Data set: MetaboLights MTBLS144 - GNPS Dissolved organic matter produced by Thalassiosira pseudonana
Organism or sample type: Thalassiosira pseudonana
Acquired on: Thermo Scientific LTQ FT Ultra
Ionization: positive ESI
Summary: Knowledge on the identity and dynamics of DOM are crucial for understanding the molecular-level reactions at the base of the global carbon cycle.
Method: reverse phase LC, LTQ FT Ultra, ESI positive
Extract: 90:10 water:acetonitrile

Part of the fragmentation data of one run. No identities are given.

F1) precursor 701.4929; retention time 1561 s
weak (≤ 15 %) | 372.4147, 386.3115, 419.4415, 431.3672, 493.2207, 532.4789, 584.5026, 591.5911, 655.8727, 658.4603
strong (> 15 %) | 457.3448, 458.3935, 640.4999, 641.5994, 643.7510, 655.2343, 656.4441, 657.5463, 659.9987, 665.4062, 682.9723, 683.6025

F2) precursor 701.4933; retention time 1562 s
weak (≤ 15 %) | 385.2133, 419.1391, 501.2087, 526.2152, 532.4379, 574.4153, 576.5408, 591.3414, 600.5991, 617.0963, 638.0684, 643.3092, 654.7700, 655.4829, 658.3044, 659.4655
strong (> 15 %) | 656.4578, 657.4125, 665.2799, 666.6554, 683.3922, 684.5574

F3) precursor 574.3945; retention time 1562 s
weak (≤ 15 %) | 165.0770, 177.1136, 191.0892, 209.1197, 316.9307, 317.8953, 334.7239, 404.3015, 415.8820, 422.9873, 441.3825, 514.3947, 516.1086, 527.5043, 533.1213, 539.3201
strong (> 15 %) | 247.2623, 291.1480, 318.8516, 403.1401, 529.1320, 530.2451

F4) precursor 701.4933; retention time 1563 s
weak (≤ 15 %) | 458.3834, 521.2413, 558.2081, 560.5844, 574.5956, 591.5414, 618.3976, 627.0753, 636.2797, 640.4611, 642.9716, 648.6906
strong (> 15 %) | 457.3333, 573.3976, 655.4560, 656.4314, 657.4553, 658.5951, 665.3479, 666.1406, 683.4785, 684.4640

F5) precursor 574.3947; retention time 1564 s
weak (≤ 15 %) | 191.0640, 243.2060, 315.1008, 320.8908, 347.1641, 359.1325, 398.2734, 423.3905, 499.1267, 532.9700
strong (> 15 %) | 208.9802, 247.1512, 291.2097, 292.2541, 316.9618, 318.8988, 335.0027, 403.1437, 403.9812, 529.1185, 530.1098, 537.2939

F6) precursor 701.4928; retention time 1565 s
weak (≤ 15 %) | 503.4007, 573.5245, 574.4196, 618.5677, 655.3781, 684.6636
strong (> 15 %) | 457.3887, 475.4401, 501.4530, 541.4459, 566.5026, 591.5394, 640.6172, 649.8528, 653.9086, 656.4354, 657.5621, 658.6312, 659.5223, 665.4984, 666.5447, 683.4187

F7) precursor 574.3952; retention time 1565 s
weak (≤ 15 %) | 191.2237, 209.1988, 289.1866, 292.3025, 315.0144, 317.1029, 318.1810, 320.9209, 335.1585, 404.2831, 506.0800, 534.0152, 539.4545
strong (> 15 %) | 247.1397, 291.2632, 318.9677, 403.2842, 521.0025, 528.5218, 529.2532, 530.3477, 532.8963

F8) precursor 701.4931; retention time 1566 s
weak (≤ 15 %) | 457.5160, 474.4204, 497.1215, 500.2758, 540.4862, 544.3666, 556.3957, 591.5255, 639.6254, 655.6973, 656.4928, 658.5043, 684.4651
strong (> 15 %) | 447.1936, 574.2354, 654.9659, 657.0910, 657.6118, 659.4736, 665.3300, 666.4009, 683.4726

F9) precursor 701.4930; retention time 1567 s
weak (≤ 15 %) | 334.2733, 474.3711, 519.2052, 532.4010, 541.3671, 544.5383, 573.6071, 592.3790, 639.3416, 640.7311, 643.3336, 643.8459, 654.4680, 658.6241, 684.4254
strong (> 15 %) | 591.4418, 655.1832, 657.4614, 665.4406, 666.3437, 681.4801, 683.4865

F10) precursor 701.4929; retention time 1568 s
weak (≤ 15 %) | 391.2642, 419.2536, 458.3315, 474.3504, 493.9562, 560.3018, 574.5695, 639.4585, 640.2928, 642.8043, 667.3704
strong (> 15 %) | 457.1225, 493.2607, 518.8705, 591.5188, 655.4370, 657.4530, 658.5522, 665.5858, 666.6274, 683.4542, 684.5126

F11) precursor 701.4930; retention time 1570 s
weak (≤ 15 %) | 422.6628, 457.4565, 458.2068, 475.2612, 501.3405, 518.3536, 617.4181, 618.5544, 639.5425, 640.4771, 653.9355
strong (> 15 %) | 476.4724, 574.2076, 591.5480, 655.5199, 656.5170, 657.5261, 658.5457, 659.5216, 665.2992, 666.5139, 683.4678

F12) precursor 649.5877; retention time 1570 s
strong (> 15 %) | 218.9218, 383.0650, 392.1523, 460.1632, 462.4051, 491.8704, 543.1987, 549.2585, 560.0653, 572.6355, 574.1986, 591.3328, 595.1114, 602.1800, 603.2399, 603.9743, 605.9057, 607.3504, 608.8994, 612.3729, 613.0953, 622.4963

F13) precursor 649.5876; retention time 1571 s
weak (≤ 15 %) | 309.2265, 416.7858, 480.8386, 513.3642, 530.2208, 566.7314, 593.0075, 596.4108, 604.0691, 618.5071
strong (> 15 %) | 186.1849, 225.1754, 379.1238, 393.0975, 460.8701, 500.9302, 512.8231, 590.7870, 602.9719, 607.1467, 607.8614, 613.1788

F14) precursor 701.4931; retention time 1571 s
weak (≤ 15 %) | 558.5563, 573.4260, 639.3519, 643.0316
strong (> 15 %) | 457.2687, 540.3624, 574.5085, 575.4661, 587.1118, 591.4060, 623.5447, 641.5828, 654.3489, 655.4470, 656.6345, 657.3915, 658.3954, 658.9396, 659.6921, 665.5410, 666.4786, 683.4889

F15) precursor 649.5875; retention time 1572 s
weak (≤ 15 %) | 613.9580
strong (> 15 %) | 247.1947, 279.2250, 355.0586, 408.0759, 411.2571, 414.3120, 421.3424, 427.0414, 430.9576, 503.3688, 530.4418, 532.2604, 566.8445, 567.7325, 569.5752, 572.8221, 594.5419, 602.2870, 603.9438, 608.0978, 609.0717

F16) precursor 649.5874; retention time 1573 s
strong (> 15 %) | 202.0620, 301.1200, 394.2417, 399.1215, 469.2995, 478.4104, 482.3478, 528.1115, 542.2907, 581.5538, 589.2581, 590.4041, 591.2046, 592.1881, 593.1749, 593.9149, 602.8777, 604.4396, 608.3833, 612.0931, 613.4101, 614.0638

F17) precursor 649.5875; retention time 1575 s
strong (> 15 %) | 269.2468, 281.0714, 297.0664, 332.9708, 334.0929, 387.0924, 390.2253, 395.0737, 409.4281, 460.8434, 467.0192, 579.2852, 580.8656, 584.6486, 590.4510, 592.4114, 595.1835, 602.9457, 604.4368, 607.3691, 608.0179, 612.5211

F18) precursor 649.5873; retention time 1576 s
strong (> 15 %) | 207.2335, 345.0822, 348.8743, 367.1503, 375.3632, 420.4146, 501.8950, 504.3702, 522.2822, 523.1031, 528.2076, 558.0308, 567.2032, 573.5858, 576.6648, 589.0576, 591.1302, 601.9902, 602.9420, 607.0060, 607.6233, 609.2918

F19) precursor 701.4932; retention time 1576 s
weak (≤ 15 %) | 420.1256, 474.0763, 617.4384, 667.7443, 682.5721, 683.9937
strong (> 15 %) | 475.4081, 476.2459, 591.4904, 592.5409, 602.3989, 618.5079, 639.5865, 654.8861, 655.5767, 657.5607, 658.5833, 665.0345, 665.6036, 666.4520, 683.4557, 684.5236

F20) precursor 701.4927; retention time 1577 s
weak (≤ 15 %) | 434.4877, 474.2418, 542.4805, 546.4225, 570.4411, 574.2669, 630.9592, 654.0741, 659.5007
strong (> 15 %) | 457.4396, 475.3192, 515.1245, 591.1937, 617.4670, 640.4162, 655.3201, 657.3616, 658.4669, 665.4105, 666.5101, 683.5190, 684.4904

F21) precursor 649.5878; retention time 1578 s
strong (> 15 %) | 207.2044, 334.2924, 391.4812, 412.0090, 417.2247, 424.0722, 435.1532, 470.2001, 477.1954, 486.9030, 491.3177, 504.2987, 533.9946, 544.7346, 560.2629, 566.8309, 591.1490, 602.9449, 603.6356, 607.9107, 608.6810, 614.1460

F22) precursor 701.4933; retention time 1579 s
weak (≤ 15 %) | 492.5529, 501.4076, 503.4570, 532.1956, 573.5501, 602.4322, 617.5144, 637.9315, 640.5311, 654.7856
strong (> 15 %) | 457.3045, 475.3994, 557.3439, 591.5135, 655.3721, 656.5424, 657.4953, 658.4641, 665.3707, 666.5749, 683.5292, 684.5978

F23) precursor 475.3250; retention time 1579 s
weak (≤ 15 %) | 223.1620, 231.0868, 247.2454, 264.2199, 333.3878, 339.2833, 365.3688, 369.9922, 378.3622, 394.3453, 407.0566, 428.1917, 429.9928, 431.6772, 473.4799
strong (> 15 %) | 414.3542, 415.3027, 417.4147, 428.8708, 432.3250, 433.2586, 457.3151

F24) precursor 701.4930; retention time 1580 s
weak (≤ 15 %) | 401.1576, 457.3203, 458.5226, 476.1245, 546.3318, 639.7078, 640.5582, 654.1269, 659.5272, 666.6577
strong (> 15 %) | 475.2480, 573.3647, 574.2957, 591.4025, 592.7310, 600.4003, 655.5582, 657.2948, 658.5564, 665.3821, 683.4446, 684.5516

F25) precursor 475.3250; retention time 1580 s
weak (≤ 15 %) | 290.2067, 346.4067, 359.1777, 365.3139, 376.2806, 393.0992, 401.3074, 404.1349, 406.8693, 417.1124, 419.2791, 428.8669, 430.2221, 439.2428, 440.3350, 473.4708
strong (> 15 %) | 414.2664, 415.1844, 431.4891, 432.3828, 433.3996, 457.5032

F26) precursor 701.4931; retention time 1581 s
weak (≤ 15 %) | 348.3245, 433.1895, 457.1453, 475.3168, 501.0826, 518.4045, 532.3671, 592.4230, 639.2676, 640.4349, 654.0136, 658.5858, 665.0309, 684.7234
strong (> 15 %) | 574.4137, 591.3983, 657.3677, 665.5438, 666.5540, 683.3174, 683.9941, 701.4959

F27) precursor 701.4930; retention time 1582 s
weak (≤ 15 %) | 457.2948, 476.5249, 522.8882, 575.3648, 587.6320, 617.6177, 636.7080, 639.3737, 640.6077, 654.8995, 656.3682, 658.4385, 666.1286, 674.1447, 681.5798, 684.5080
strong (> 15 %) | 591.5141, 657.4258, 659.4638, 665.3606, 666.6911, 683.4340

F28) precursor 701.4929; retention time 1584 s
weak (≤ 15 %) | 419.2514, 431.4366, 474.5391, 475.2583, 573.4443, 592.2467, 602.5192, 655.5031, 656.3528, 659.6044, 660.7241, 684.5076
strong (> 15 %) | 457.2551, 574.5360, 591.2698, 639.4358, 654.6938, 657.4726, 658.5430, 665.5189, 666.5365, 683.4567

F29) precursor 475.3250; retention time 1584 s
weak (≤ 15 %) | 159.0940, 307.2448, 332.1621, 337.1775, 339.4043, 341.3200, 346.6732, 370.0828, 376.4240, 396.6927, 401.1698, 407.3683
strong (> 15 %) | 365.3665, 414.3866, 415.4540, 429.1029, 430.3562, 431.1169, 432.1444, 433.2819, 439.1963, 457.4118

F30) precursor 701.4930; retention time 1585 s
weak (≤ 15 %) | 431.3257, 474.2855, 497.8356, 515.1848, 573.5322, 574.4805, 575.2850, 592.5499, 617.3666, 639.5045, 640.8926, 659.4941
strong (> 15 %) | 457.1960, 591.3062, 655.1646, 656.5432, 657.4769, 658.5914, 665.4800, 666.5054, 683.3609, 684.6630

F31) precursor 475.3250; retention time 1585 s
weak (≤ 15 %) | 236.2339, 277.2885, 348.3498, 361.9721, 365.3815, 370.4111, 372.2750, 376.2173, 391.2145, 393.3741, 407.0176, 414.2021, 415.4602, 417.2167, 431.7038, 432.3080, 433.2401, 439.1835, 440.2026, 442.3306, 457.4546
strong (> 15 %) | 475.3183

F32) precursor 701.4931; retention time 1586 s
weak (≤ 15 %) | 401.2449, 419.2500, 457.9241, 474.4498, 476.4474, 532.5818, 544.3084, 600.4286, 617.3858, 655.2618
strong (> 15 %) | 433.3836, 457.2361, 493.2502, 591.4670, 639.5270, 640.6877, 657.4994, 658.5773, 665.5338, 666.4560, 683.5042, 684.3940

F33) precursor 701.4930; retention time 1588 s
weak (≤ 15 %) | 348.2154, 457.3923, 459.4227, 532.3500, 574.4222, 591.4067, 617.7020, 640.5421, 641.6258, 654.9822, 656.3685, 658.4493, 659.4753, 660.4306, 665.6084, 684.4562
strong (> 15 %) | 639.5739, 657.4680, 665.0925, 666.5449, 683.5666, 701.4969

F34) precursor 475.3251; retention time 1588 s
weak (≤ 15 %) | 306.3590, 312.0869, 325.3171, 347.0117, 363.0051, 365.2713, 388.7349, 401.3618, 406.8026, 408.0899, 428.9691, 430.0535, 447.2209, 457.3586
strong (> 15 %) | 414.4170, 415.3094, 417.1587, 428.1732, 432.0905, 433.1494, 439.4748, 458.5107

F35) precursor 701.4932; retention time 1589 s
weak (≤ 15 %) | 376.4292, 431.3440, 493.2629, 518.3200, 558.3895, 574.4553, 640.5623, 641.3168, 654.1536, 654.8782, 655.4609, 656.3782, 658.4938, 659.4517, 684.3288
strong (> 15 %) | 457.4013, 475.3385, 591.5211, 657.5408, 665.3790, 666.4703, 683.4810

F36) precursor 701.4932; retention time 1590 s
weak (≤ 15 %) | 365.3241, 475.1385, 518.4273, 532.6690, 540.4451, 544.2008, 574.4299, 575.5453, 617.6448, 638.9392, 641.6141, 656.3176
strong (> 15 %) | 591.3827, 592.3955, 639.5410, 655.0964, 655.6733, 657.4474, 658.5333, 665.4083, 666.4515, 683.3187

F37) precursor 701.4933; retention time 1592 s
weak (≤ 15 %) | 375.1939, 433.2672, 474.4136, 475.3576, 500.9908, 532.3990, 641.7018, 658.5281
strong (> 15 %) | 431.2511, 457.3270, 574.3697, 591.3839, 639.5059, 640.8134, 655.3776, 656.9512, 657.6102, 665.5497, 666.4766, 683.3566, 683.8782, 684.6110

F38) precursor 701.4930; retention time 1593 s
weak (≤ 15 %) | 458.4123, 473.7561, 475.3390, 540.2073, 558.4849, 560.5177, 600.3372, 617.4069, 639.4339, 640.4854, 653.8592, 684.4126
strong (> 15 %) | 457.2585, 574.4476, 575.3745, 591.3519, 656.5685, 657.4715, 658.5015, 665.4182, 666.4165, 683.5095

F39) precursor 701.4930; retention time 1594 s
weak (≤ 15 %) | 477.4980, 532.0470, 558.3907, 573.6041, 574.3985, 592.5978, 639.5203, 641.4266, 655.4376, 658.4614, 659.9819, 667.7166
strong (> 15 %) | 457.2631, 474.3800, 518.6022, 541.2858, 591.3553, 656.9794, 657.5322, 665.4286, 666.3205, 683.4281

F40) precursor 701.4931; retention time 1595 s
weak (≤ 15 %) | 415.1053, 471.3263, 475.4503, 518.4541, 542.3073, 558.4570, 574.4161, 592.4726, 639.4974, 656.4482, 659.1713, 664.1095, 664.8677
strong (> 15 %) | 457.2642, 591.6583, 655.2930, 657.4202, 658.4719, 665.4476, 666.2538, 683.3828, 684.4316

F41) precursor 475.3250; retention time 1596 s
weak (≤ 15 %) | 290.9218, 296.0359, 312.9185, 361.3158, 365.3619, 375.1676, 382.7704, 407.2080, 415.4311, 419.2275, 427.1622, 434.1377, 434.9674, 439.2018, 445.2816, 457.3173, 458.3481
strong (> 15 %) | 414.2422, 417.2608, 431.3542, 432.1808, 433.2183

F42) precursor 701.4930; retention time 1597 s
weak (≤ 15 %) | 420.3315, 457.2767, 475.3792, 560.3241, 570.6225, 573.6725, 591.4222, 600.5278, 640.5408, 641.3784, 655.1050, 656.3952, 658.4559, 659.7542, 666.2227, 667.0533, 681.3600, 684.4832
strong (> 15 %) | 657.4026, 665.5387, 683.4948, 701.4939

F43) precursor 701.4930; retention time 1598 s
weak (≤ 15 %) | 348.3888, 433.1451, 458.3839, 475.4537, 493.4898, 573.5370, 574.4088, 654.1564, 654.7048, 656.4827
strong (> 15 %) | 457.3233, 518.5474, 532.3497, 591.5037, 602.5021, 640.4575, 657.5570, 658.5112, 665.3007, 666.5383, 683.4914, 684.4020

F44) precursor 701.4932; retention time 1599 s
weak (≤ 15 %) | 476.4303, 516.5187, 518.3130, 592.3896, 639.5425, 641.4554, 654.4308, 681.3444, 684.5062
strong (> 15 %) | 457.3335, 474.2615, 475.3598, 532.5473, 591.4537, 601.4280, 655.5123, 657.5396, 658.3248, 659.5956, 665.3925, 666.5308, 683.5401

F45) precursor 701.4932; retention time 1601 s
weak (≤ 15 %) | 402.4551, 419.2761, 474.5166, 475.4817, 541.4927, 558.2752, 573.9592, 574.6370, 600.4781, 639.3456, 655.5703, 656.3586, 659.6326, 681.4243, 684.3137
strong (> 15 %) | 457.3387, 591.4742, 657.4482, 658.5848, 665.4924, 666.6107, 683.4733

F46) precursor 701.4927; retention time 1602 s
weak (≤ 15 %) | 365.4380, 457.3561, 458.3932, 473.4398, 501.1620, 532.7931, 542.4598, 543.4217, 574.4553, 618.5594, 639.2877, 641.4571, 654.2660, 655.2994, 659.4551, 684.3945
strong (> 15 %) | 591.4340, 657.5112, 658.4820, 665.5761, 666.4844, 683.4147

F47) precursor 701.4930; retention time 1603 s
weak (≤ 15 %) | 431.4369, 475.4216, 558.3950, 573.3478, 574.4055, 591.3790, 600.1945, 602.3958, 617.1858, 639.4697, 641.6818, 643.6451, 655.8530, 658.7492, 666.5329, 684.2588, 684.7596
strong (> 15 %) | 457.3170, 657.5925, 665.3881, 683.4965, 701.4911

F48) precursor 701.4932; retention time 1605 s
weak (≤ 15 %) | 365.2988, 457.3911, 474.3473, 558.3210, 617.3115, 639.6192, 643.3246, 656.3087, 664.5161, 684.4796
strong (> 15 %) | 475.3411, 541.4675, 574.3482, 591.5015, 602.4124, 654.8979, 657.3417, 658.5726, 659.4343, 665.4587, 666.4539, 683.4474

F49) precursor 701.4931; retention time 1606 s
weak (≤ 15 %) | 348.3343, 419.3938, 461.2868, 475.4211, 546.7673, 558.4921, 574.5333, 617.4667, 637.8494, 639.5599, 641.3351, 656.5408, 684.3971
strong (> 15 %) | 457.2692, 591.3853, 655.4288, 657.3824, 658.5628, 659.4364, 665.4805, 666.4683, 683.3863

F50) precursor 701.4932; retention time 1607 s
weak (≤ 15 %) | 419.1279, 457.3341, 474.1645, 518.2727, 532.4302, 574.0930, 574.6473, 591.0682, 592.6205, 600.4417, 617.2775, 639.5219, 640.6152, 655.4033, 659.2549, 684.5121
strong (> 15 %) | 591.6049, 657.5007, 658.5698, 665.4377, 666.4666, 683.4927

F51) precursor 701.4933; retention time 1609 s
weak (≤ 15 %) | 474.3780, 475.4063, 493.4819, 500.7982, 540.4462, 541.3448, 574.3513, 575.4342, 591.5983, 592.4771, 617.2856, 654.7214
strong (> 15 %) | 457.2948, 458.3485, 639.5276, 640.5278, 655.7463, 657.4044, 658.5036, 665.3440, 666.5060, 683.4774

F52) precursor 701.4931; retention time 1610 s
weak (≤ 15 %) | 377.3650, 473.1999, 474.2276, 519.7344, 533.4069, 574.4307, 591.3593, 592.5618, 639.4772, 641.5769, 655.2698, 656.1703, 658.5912, 659.3347, 666.5904, 682.9362, 684.4301
strong (> 15 %) | 457.3952, 657.4244, 665.4231, 683.4460, 701.4869

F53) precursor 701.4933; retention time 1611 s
weak (≤ 15 %) | 348.3152, 458.4476, 474.2760, 475.4089, 541.4833, 573.5182, 617.4760, 639.5988, 640.5311, 655.5985, 656.4678
strong (> 15 %) | 457.2238, 532.2957, 574.3111, 591.4703, 657.4558, 658.5319, 664.8580, 665.5003, 666.5181, 683.5007, 684.4515

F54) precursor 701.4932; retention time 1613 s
weak (≤ 15 %) | 365.4058, 474.3376, 475.3321, 541.2958, 573.3385, 585.4504, 617.3962, 639.6057, 640.5647, 655.4215, 656.2193
strong (> 15 %) | 457.4117, 558.3267, 574.3369, 591.4932, 657.5265, 658.5091, 659.3851, 665.4571, 666.4564, 683.3861, 684.4736

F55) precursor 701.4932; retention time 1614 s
weak (≤ 15 %) | 348.2614, 474.4025, 573.3086, 574.6057, 654.3010, 656.4109, 659.5801, 666.6669, 681.3949, 682.8920
strong (> 15 %) | 457.2984, 458.4312, 475.2736, 541.5607, 591.5242, 639.4232, 640.6781, 657.4443, 658.5450, 665.4101, 683.4650, 684.5312

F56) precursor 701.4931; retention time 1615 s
weak (≤ 15 %) | 334.1254, 439.1987, 457.2578, 474.4117, 475.3311, 518.3345, 532.5143, 541.5192, 558.4081, 574.5701, 591.3250, 600.4266, 640.4510, 656.5002, 659.6259, 660.3801, 684.4451
strong (> 15 %) | 657.4595, 658.5519, 665.5740, 666.5112, 683.4633

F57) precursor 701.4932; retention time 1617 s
weak (≤ 15 %) | 431.3944, 457.3462, 458.3577, 475.3729, 493.3765, 532.4851, 541.2866, 573.2886, 574.6011, 575.6119, 591.4363, 639.6360, 655.3003, 656.2801, 658.4961, 659.4562, 666.5217, 667.3353
strong (> 15 %) | 657.4760, 665.4563, 683.5076, 701.4942

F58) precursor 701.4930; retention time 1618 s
weak (≤ 15 %) | 474.3154, 493.4982, 518.2237, 541.5297, 544.4563, 574.4053, 639.4783, 640.5139, 654.5443, 656.1529, 659.6073
strong (> 15 %) | 457.3531, 458.5065, 475.2837, 591.4829, 655.2316, 657.4347, 658.5322, 665.5557, 666.4509, 683.4670, 684.5552

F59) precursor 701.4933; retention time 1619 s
weak (≤ 15 %) | 419.2510, 458.4507, 475.2756, 476.1327, 501.2337, 531.4354, 573.1578, 592.5952, 628.4894, 640.5890, 656.6457, 666.3300, 672.4177
strong (> 15 %) | 457.3463, 574.5072, 591.4391, 639.5220, 657.4375, 658.6409, 665.3970, 683.5079, 684.5884

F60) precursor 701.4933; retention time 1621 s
weak (≤ 15 %) | 458.2612, 474.2871, 476.4320, 493.3086, 518.3143, 540.4498, 541.5500, 573.4559, 592.2880, 640.5075, 655.4410, 659.4874
strong (> 15 %) | 457.3605, 574.4178, 591.3644, 639.6143, 657.4201, 658.4943, 665.4973, 666.4341, 683.4377, 684.5137

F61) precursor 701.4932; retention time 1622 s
weak (≤ 15 %) | 457.2686, 458.4221, 474.4054, 475.3099, 493.3088, 541.4046, 573.4239, 574.3575, 592.4434, 600.5683, 643.0605, 655.5863, 656.3886, 658.4456, 659.5977, 684.4147
strong (> 15 %) | 591.4158, 657.4661, 665.3595, 666.5249, 683.3627, 701.4901

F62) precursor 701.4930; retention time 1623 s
weak (≤ 15 %) | 420.4609, 439.2910, 474.5596, 475.4467, 493.3179, 501.4066, 541.5024, 544.5143, 558.4481, 574.3004, 639.4050, 655.7430, 657.1060
strong (> 15 %) | 457.3093, 591.5402, 656.3976, 657.6458, 658.4725, 665.4361, 666.4445, 683.4659, 684.3739

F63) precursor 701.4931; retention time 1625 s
weak (≤ 15 %) | 305.3026, 334.1530, 348.0775, 518.3153, 532.3886, 556.1664, 570.0618, 575.4353, 641.0809, 654.4283, 655.1848
strong (> 15 %) | 431.5025, 457.4992, 574.6187, 591.3412, 592.5474, 657.4499, 658.5230, 665.4567, 666.3820, 683.4142, 684.5217
